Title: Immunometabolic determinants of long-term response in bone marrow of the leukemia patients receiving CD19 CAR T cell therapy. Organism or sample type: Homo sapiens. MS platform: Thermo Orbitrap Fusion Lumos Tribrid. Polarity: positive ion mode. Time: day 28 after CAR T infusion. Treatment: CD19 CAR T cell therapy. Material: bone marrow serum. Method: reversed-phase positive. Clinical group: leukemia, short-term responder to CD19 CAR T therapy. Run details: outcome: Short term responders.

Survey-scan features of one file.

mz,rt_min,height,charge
1104.4399,7.83,7.2e6,-
1104.0639,7.83,6.9e6,2
981.8365,7.83,6.8e6,-
1109.3122,7.85,1.6e7,-
1109.0624,7.85,1.1e7,-
585.2712,7.85,1.1e7,-
1093.4324,7.85,7.3e6,-
1109.1879,7.86,1.2e7,2
986.1681,7.86,1.0e7,-
1108.9370,7.86,8.1e6,2
882.0511,7.87,1.0e7,-
1093.5582,7.87,1.0e7,-
1093.1793,7.87,6.2e6,-
1259.2114,7.88,3.5e7,1
1259.9266,7.88,2.8e7,-
178.2879,7.88,1.4e7,-
979.3886,7.88,1.0e7,-
881.7506,7.88,7.9e6,2
881.8505,7.88,7.9e6,-
1091.1866,7.88,7.4e6,-
869.3441,7.88,6.7e6,-
1267.4969,7.88,6.6e6,-
1102.3118,7.89,9.6e7,-
1102.0612,7.89,9.2e7,1
1102.1862,7.89,8.7e7,-
1101.9354,7.89,7.7e7,2
1086.0543,7.89,6.5e7,1
1086.1796,7.89,6.3e7,-
1102.5621,7.89,5.5e7,-
1085.9286,7.89,4.7e7,2
979.7220,7.89,4.6e7,-
1101.8106,7.89,4.2e7,1
1259.4977,7.89,4.0e7,-
1259.6405,7.89,4.0e7,-
1086.5552,7.89,3.6e7,-
980.0563,7.89,3.6e7,-
979.6107,7.89,3.5e7,3
965.4933,7.89,3.4e7,-
1259.3546,7.89,3.3e7,1
1102.6872,7.89,3.0e7,-
